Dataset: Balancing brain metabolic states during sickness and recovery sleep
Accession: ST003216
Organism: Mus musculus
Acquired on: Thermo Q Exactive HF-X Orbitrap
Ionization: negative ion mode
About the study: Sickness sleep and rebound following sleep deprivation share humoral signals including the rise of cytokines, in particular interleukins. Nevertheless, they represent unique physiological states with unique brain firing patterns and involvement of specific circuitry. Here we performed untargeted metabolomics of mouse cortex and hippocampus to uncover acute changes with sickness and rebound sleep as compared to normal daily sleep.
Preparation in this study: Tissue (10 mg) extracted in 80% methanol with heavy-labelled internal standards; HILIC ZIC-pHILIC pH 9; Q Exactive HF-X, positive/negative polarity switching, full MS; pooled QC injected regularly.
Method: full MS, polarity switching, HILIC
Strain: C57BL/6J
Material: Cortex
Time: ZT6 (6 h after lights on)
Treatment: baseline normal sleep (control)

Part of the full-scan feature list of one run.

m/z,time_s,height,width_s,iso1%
311.912,441,3.3e5,36,-
156.046,441,2.9e5,7,-
287.052,442,7.7e5,8,15
147.030,443,2.6e6,6,-
120.070,443,2.2e6,8,-
114.056,443,1.8e6,8,7
226.012,443,1.5e6,29,7
89.024,443,1.3e6,10,-
99.009,443,6.9e5,63,-
112.988,443,5.8e5,38,-
101.061,445,3.7e6,7,-
145.014,445,1.0e6,35,5
87.045,446,2.9e6,12,-
143.108,446,2.8e6,6,-
165.040,446,9.8e5,39,-
129.092,447,2.0e6,14,-
211.001,447,9.2e5,3,-
96.977,447,6.1e5,12,-
185.012,447,3.2e5,7,-
73.029,448,1.8e6,8,-
91.022,449,4.3e6,7,-
123.045,449,3.8e5,10,-
211.001,450,2.7e6,7,5
165.040,450,2.1e6,9,-
172.958,450,1.2e6,8,-
76.970,450,8.2e5,43,-
94.990,450,7.3e5,7,-
372.971,450,5.2e5,17,-
115.076,451,4.2e6,11,-
73.029,451,1.8e6,6,-
139.984,453,1.3e6,8,-
123.902,453,5.5e5,46,-
85.029,454,8.6e5,42,-
123.022,454,2.9e5,43,-
197.022,456,1.1e6,9,4
282.084,456,1.1e6,9,16
91.022,458,4.4e6,19,-
93.034,458,3.7e6,25,-
87.045,458,3.1e6,12,-
174.957,458,2.2e6,16,-
87.009,458,2.0e6,20,-
361.007,458,5.2e5,12,-
138.020,459,3.7e6,20,-
129.092,459,2.3e6,12,-
73.029,459,1.9e6,24,-
89.024,459,1.5e6,50,-
171.139,459,1.3e6,76,-
185.012,459,1.1e6,8,4
95.980,459,9.1e5,17,-
96.977,459,6.0e5,21,-
179.056,459,5.3e5,14,-
173.082,459,3.9e5,11,-
147.030,460,3.5e6,15,-
143.108,460,3.0e6,15,-
222.098,460,2.1e6,10,9
102.056,460,7.0e5,10,-
111.009,462,1.3e6,58,-
101.024,462,1.3e6,65,5
209.030,462,1.2e6,28,-
156.946,462,7.9e5,9,-
160.098,462,3.4e5,10,-
94.981,463,5.5e5,6,-
343.178,463,4.5e5,7,-
341.172,463,4.4e5,8,24
142.998,464,9.3e5,52,-
351.199,464,6.4e5,8,-
159.077,465,1.2e6,9,8
189.090,465,7.6e5,9,-
147.030,466,4.0e6,6,-
143.108,466,2.7e6,6,-
391.154,466,5.8e5,11,19
393.161,466,5.7e5,11,-
191.067,466,5.3e5,10,-
401.181,467,9.5e5,11,8
172.958,468,1.1e6,15,-
254.015,468,4.6e5,44,9
87.009,469,2.8e6,12,-
219.175,469,2.8e6,97,-
76.970,469,8.0e5,37,-
78.959,469,4.5e5,14,-
212.076,469,3.3e5,12,-
157.037,471,4.2e5,5,-
94.990,473,4.9e5,5,-
157.037,474,7.0e5,8,-
91.022,476,4.4e6,22,-
195.051,476,1.7e6,12,8
226.996,477,3.2e6,5,6
116.928,477,1.5e6,5,-
172.958,477,1.2e6,23,-
194.906,477,1.0e6,5,-
85.029,477,9.9e5,20,-
102.056,477,7.0e5,16,-
208.986,477,3.1e5,5,-
181.072,480,3.8e6,10,6
138.020,480,3.6e6,17,-
111.009,480,1.9e6,20,-
175.025,480,1.6e6,8,-
156.946,480,9.2e5,20,-
173.093,480,8.6e5,8,9
145.014,480,6.8e5,18,-
